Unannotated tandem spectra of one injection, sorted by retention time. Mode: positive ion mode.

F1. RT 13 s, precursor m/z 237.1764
|Product m/z|norm. int.|
|---|---|
|84.0828|5000|
|113.0562|5000|
|195.0357|5000|
|195.1166|10000|
|195.9603|5000|
|220.1258|2143|
|220.1887|2143|

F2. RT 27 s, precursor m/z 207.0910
|Product m/z|norm. int.|
|---|---|
|89.0608|2051|
|146.9098|1538|
|146.9132|3589|
|146.9167|10000|
|146.9218|5639|
|150.0275|2051|
|151.0208|1538|
|151.0938|2563|

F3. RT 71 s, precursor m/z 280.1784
|Product m/z|norm. int.|
|---|---|
|149.0239|9709|
|150.0242|10000|
|150.0294|7956|
|205.0812|1758|
|205.0852|2047|
|205.0893|2363|
|206.0819|4410|
|206.0880|6486|

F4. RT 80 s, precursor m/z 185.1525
|Product m/z|norm. int.|
|---|---|
|55.0628|3225|
|84.0827|6450|
|126.0894|10000|
|170.1116|6450|

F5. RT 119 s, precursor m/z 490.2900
|Product m/z|norm. int.|
|---|---|
|59.0724|358|
|431.2037|1470|
|450.2993|717|
|490.2882|10000|

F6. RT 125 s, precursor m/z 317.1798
|Product m/z|norm. int.|
|---|---|
|59.0691|376|
|256.9529|1166|
|256.9619|1166|
|300.2908|752|
|317.1807|10000|

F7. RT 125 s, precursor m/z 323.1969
|Product m/z|norm. int.|
|---|---|
|59.0604|510|
|84.0893|510|
|219.0182|510|
|222.0816|510|
|222.1259|510|
|238.0340|510|
|240.1007|510|
|240.1707|510|
|250.9592|510|
|323.1927|10000|
|323.1977|8929|

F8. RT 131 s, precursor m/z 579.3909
|Product m/z|norm. int.|
|---|---|
|301.1340|1177|
|520.3387|1647|
|521.2963|823|
|521.3286|4353|
|521.3351|10000|
|521.3415|7178|
|579.3869|6001|
|579.3971|5649|

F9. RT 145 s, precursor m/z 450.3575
|Product m/z|norm. int.|
|---|---|
|59.0637|1598|
|197.1391|515|
|218.1224|515|
|235.2047|515|
|292.1187|515|
|309.2175|515|
|326.8306|515|
|328.0322|515|
|328.9592|515|
|362.9199|515|
|365.8462|515|
|373.2584|515|
|377.2132|515|
|390.2124|515|
|450.3554|6338|
|450.3614|10000|

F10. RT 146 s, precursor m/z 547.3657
|Product m/z|norm. int.|
|---|---|
|184.0659|610|
|184.0736|1890|
|284.0134|610|
|400.7599|610|
|441.8265|610|
|441.8799|610|
|485.1820|610|
|487.0574|610|
|516.4751|610|
|528.1317|610|
|529.3402|610|
|547.3601|8839|
|547.3667|10000|

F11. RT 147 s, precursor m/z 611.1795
|Product m/z|norm. int.|
|---|---|
|104.1100|332|
|221.0750|332|
|468.8197|332|
|471.3377|332|
|482.1256|332|
|482.8953|332|
|576.4738|698|
|611.1721|4119|
|611.1791|10000|

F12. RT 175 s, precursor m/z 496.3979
|Product m/z|norm. int.|
|---|---|
|104.1083|3804|
|184.0735|10000|
|478.3219|6385|
|478.3281|7935|
|494.7986|2431|

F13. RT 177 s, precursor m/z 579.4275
|Product m/z|norm. int.|
|---|---|
|570.9088|1031|
|571.4187|1031|
|579.4274|10000|

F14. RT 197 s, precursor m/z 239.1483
|Product m/z|norm. int.|
|---|---|
|89.0566|906|
|89.0633|906|
|133.0820|585|
|133.0869|1783|
|151.1023|585|
|152.0677|585|
|154.0605|585|
|155.0441|585|
|177.1073|906|
|197.0911|906|
|239.1471|10000|
|239.1515|4854|

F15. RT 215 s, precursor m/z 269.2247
|Product m/z|norm. int.|
|---|---|
|59.0634|544|
|93.0743|1087|
|145.1033|1087|
|177.1599|1087|
|227.1785|544|
|251.1987|544|
|251.2368|544|
|252.1828|544|
|252.2007|544|
|269.2218|10000|
|269.2264|6685|

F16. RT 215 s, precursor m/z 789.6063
|Product m/z|norm. int.|
|---|---|
|57.0792|540|
|214.0822|540|
|700.5168|540|
|707.0049|540|
|727.7117|540|
|727.7917|540|
|758.9819|1081|
|787.1553|1081|
|789.6031|8381|
|789.6150|10000|

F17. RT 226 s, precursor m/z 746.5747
|Product m/z|norm. int.|
|---|---|
|382.1737|544|
|655.5287|544|
|659.1656|544|
|665.7806|544|
|666.8018|544|
|672.4615|544|
|684.6917|544|
|684.8212|544|
|684.9062|544|
|684.9579|544|
|746.5654|5542|
|746.5732|10000|
|746.5809|6089|

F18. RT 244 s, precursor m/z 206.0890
|Product m/z|norm. int.|
|---|---|
|57.0740|544|
|57.0825|544|
|146.9149|2771|
|146.9200|3860|
|149.0185|2771|
|149.0237|3860|
|150.0240|10000|
|150.0309|5542|
|206.0898|1685|

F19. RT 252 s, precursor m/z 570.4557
|Product m/z|norm. int.|
|---|---|
|59.0668|544|
|177.1092|544|
|553.4291|1685|
|570.4531|4456|
|570.4599|10000|

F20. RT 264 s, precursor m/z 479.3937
|Product m/z|norm. int.|
|---|---|
|88.1098|3481|
|88.1125|2009|
|88.1151|2500|
|88.1191|1520|
|89.1166|980|
|479.3912|10000|
|479.3974|9019|

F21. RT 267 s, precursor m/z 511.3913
|Product m/z|norm. int.|
|---|---|
|104.1054|467|
|167.0337|467|
|255.2392|467|
|405.9013|467|
|418.3811|467|
|424.2218|467|
|426.8945|467|
|426.9383|467|
|428.9726|467|
|441.1851|467|
|449.8064|467|
|451.2189|467|
|453.3312|467|
|467.2901|467|
|511.3885|6216|
|511.3981|10000|

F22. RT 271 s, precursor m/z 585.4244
|Product m/z|norm. int.|
|---|---|
|121.0995|752|
|160.0933|1504|
|493.3730|1504|
|541.8765|1504|
|568.4504|752|
|570.6961|752|
|571.4321|752|
|583.6011|752|
|585.4183|10000|
|585.4320|10000|

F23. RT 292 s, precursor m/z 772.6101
|Product m/z|norm. int.|
|---|---|
|342.1995|515|
|518.3997|515|
|710.7927|515|
|710.9171|515|
|712.9868|515|
|713.0283|515|
|713.1490|515|
|728.9658|515|
|772.6072|6855|
|772.6190|10000|

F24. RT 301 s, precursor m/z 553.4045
|Product m/z|norm. int.|
|---|---|
|105.1112|515|
|184.0698|515|
|347.9321|515|
|356.0700|515|
|439.4303|515|
|465.9751|515|
|467.1195|515|
|468.9443|515|
|493.1507|515|
|493.8978|515|
|509.8979|515|
|512.2200|515|
|535.4629|515|
|551.6196|515|
|553.3997|10000|
|553.4063|7886|

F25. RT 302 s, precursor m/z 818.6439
|Product m/z|norm. int.|
|---|---|
|117.1134|488|
|774.8129|975|
|818.6337|10000|
|818.6418|7510|

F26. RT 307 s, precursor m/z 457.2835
|Product m/z|norm. int.|
|---|---|
|59.0603|544|
|59.0668|544|
|323.2283|1087|
|372.1667|544|
|374.1946|544|
|374.9356|544|
|396.8741|544|
|397.2458|544|
|457.2803|6685|
|457.2864|10000|

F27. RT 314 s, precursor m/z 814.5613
|Product m/z|norm. int.|
|---|---|
|778.5576|1884|
|796.5308|2246|
|796.5507|2610|
|814.5518|8477|
|814.5639|10000|

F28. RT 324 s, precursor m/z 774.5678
|Product m/z|norm. int.|
|---|---|
|756.5270|3979|
|756.5348|3979|
|756.5504|9468|
|756.5620|10000|
|774.5601|7476|
|774.5758|6992|

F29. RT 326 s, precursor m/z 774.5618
|Product m/z|norm. int.|
|---|---|
|756.5242|3484|
|756.5358|6216|
|756.5513|7417|
|756.5630|8203|
|774.5533|9253|
|774.5611|10000|
|774.5729|5806|

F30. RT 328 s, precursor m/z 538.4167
|Product m/z|norm. int.|
|---|---|
|505.0972|4366|
|521.1215|4366|
|521.1408|4366|
|538.4117|7181|
|538.4216|10000|

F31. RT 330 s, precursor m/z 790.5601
|Product m/z|norm. int.|
|---|---|
|177.1183|565|
|756.5349|1130|
|756.5426|1752|
|756.5659|2316|
|790.5555|9379|
|790.5674|10000|

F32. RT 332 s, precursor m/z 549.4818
|Product m/z|norm. int.|
|---|---|
|540.8922|6719|
|540.9184|5082|
|549.4760|8357|
|549.4893|10000|

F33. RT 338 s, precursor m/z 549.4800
|Product m/z|norm. int.|
|---|---|
|59.0658|1149|
|540.8930|3504|
|549.4802|10000|

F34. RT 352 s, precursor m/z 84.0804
|Product m/z|norm. int.|
|---|---|
|84.0531|508|
|84.0803|10000|
|84.0867|4214|

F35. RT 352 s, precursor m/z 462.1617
|Product m/z|norm. int.|
|---|---|
|341.0141|1378|
|429.0750|2710|
|429.0808|4090|
|429.0896|4090|
|445.0931|2267|
|445.1021|5467|
|445.1110|9113|
|445.1229|10000|
|445.1349|5467|

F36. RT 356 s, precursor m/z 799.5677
|Product m/z|norm. int.|
|---|---|
|781.5211|1149|
|781.5408|1518|
|781.5487|2630|
|781.5566|1518|
|781.5684|1889|
|781.5764|1518|
|799.5602|10000|
|799.5721|8778|

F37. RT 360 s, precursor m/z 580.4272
|Product m/z|norm. int.|
|---|---|
|59.0648|515|
|59.0713|515|
|492.8877|515|
|494.8250|515|
|498.7961|515|
|580.4220|10000|
|580.4288|6855|
|580.4356|8403|

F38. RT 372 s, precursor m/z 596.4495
|Product m/z|norm. int.|
|---|---|
|119.0647|1961|
|417.3669|3921|
|579.4680|3921|
|579.4816|6079|
|596.4431|10000|
|596.4569|8037|

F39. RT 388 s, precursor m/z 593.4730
|Product m/z|norm. int.|
|---|---|
|584.9204|1398|
|585.4262|1398|
|593.4771|10000|

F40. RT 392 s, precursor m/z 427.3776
|Product m/z|norm. int.|
|---|---|
|59.0645|1087|
|185.1060|1685|
|185.1137|2228|
|185.1194|3315|
|203.1269|2228|
|297.2406|2228|
|315.2336|1087|
|315.2537|2228|
|427.3820|10000|

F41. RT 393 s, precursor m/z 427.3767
|Product m/z|norm. int.|
|---|---|
|57.0686|544|
|185.1081|1087|
|185.1119|5542|
|185.1157|3860|
|185.1254|1685|
|297.2457|2771|
|315.2464|2228|
|315.2514|2228|
|427.3735|10000|

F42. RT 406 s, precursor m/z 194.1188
|Product m/z|norm. int.|
|---|---|
|70.0813|1087|
|82.0317|1087|
|135.0437|3262|
|149.0602|2174|
|152.0419|1087|
|152.0646|1087|
|152.0785|2174|
|159.1101|1087|
|160.0239|1087|
|175.9850|1087|
|177.1434|2174|
|194.1196|10000|

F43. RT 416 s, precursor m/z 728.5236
|Product m/z|norm. int.|
|---|---|
|728.4523|1197|
|728.5057|9189|
|728.5172|10000|
|728.5286|4827|
|728.5363|6484|
|728.5439|4055|
|728.5591|4402|
|728.5668|4055|
|728.5820|8145|
|728.5897|5635|
|728.6049|4402|
|728.6201|1197|
|728.6354|1197|
|728.9214|386|
|728.9787|772|

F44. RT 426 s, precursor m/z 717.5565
|Product m/z|norm. int.|
|---|---|
|184.0700|769|
|717.5536|10000|
|717.5649|8036|

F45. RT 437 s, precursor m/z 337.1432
|Product m/z|norm. int.|
|---|---|
|59.0615|10000|
|59.0659|8857|
|59.0702|3860|
|60.0614|544|
|61.0134|544|
|80.9490|544|
|84.0804|544|
|107.0891|544|
|132.0640|544|
|151.1410|544|
|175.1315|544|
|177.0627|544|
|204.9904|544|
|218.1436|544|
|237.0657|544|
|319.2384|1087|
|337.1385|1087|
|337.1463|2228|

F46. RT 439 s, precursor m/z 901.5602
|Product m/z|norm. int.|
|---|---|
|624.4858|2225|
|624.4928|2225|
|624.5034|3198|
|624.5246|1912|
|884.5100|1285|
|884.5226|1599|
|884.5310|2225|
|884.5394|3198|
|884.5604|1285|
|901.5507|4514|
|901.5635|10000|

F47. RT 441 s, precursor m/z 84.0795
|Product m/z|norm. int.|
|---|---|
|84.0414|463|
|84.0466|972|
|84.0776|6206|
|84.0815|10000|
|84.1087|463|

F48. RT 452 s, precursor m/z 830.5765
|Product m/z|norm. int.|
|---|---|
|184.0720|353|
|830.5643|10000|
|830.5724|7383|
|830.5887|5938|

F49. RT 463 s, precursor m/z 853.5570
|Product m/z|norm. int.|
|---|---|
|575.5167|1390|
|576.4899|3796|
|576.5001|4170|
|576.5103|4170|
|576.5204|2068|
|836.5014|1051|
|836.5218|3118|
|836.5422|3118|
|836.5504|2781|
|853.5500|10000|
|853.5583|6777|
|853.5666|7085|

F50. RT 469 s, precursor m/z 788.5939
|Product m/z|norm. int.|
|---|---|
|730.5054|2407|
|730.5208|5693|
|730.5284|10000|
|730.5398|4307|
|730.5474|7637|
|788.5842|9585|
|788.5922|9629|
|788.6041|9585|

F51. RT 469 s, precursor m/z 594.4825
|Product m/z|norm. int.|
|---|---|
|59.0625|402|
|104.1053|402|
|509.9614|402|
|529.3889|402|
|534.1719|402|
|550.8364|402|
|550.9193|402|
|594.4749|5420|
|594.4818|10000|
|594.4886|6265|

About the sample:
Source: Homo sapiens
Preparation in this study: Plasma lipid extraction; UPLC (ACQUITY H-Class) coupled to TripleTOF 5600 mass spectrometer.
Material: plasma
Title: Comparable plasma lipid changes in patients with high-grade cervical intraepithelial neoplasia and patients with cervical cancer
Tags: Cervical cancer, Lipid metabolism
MassIVE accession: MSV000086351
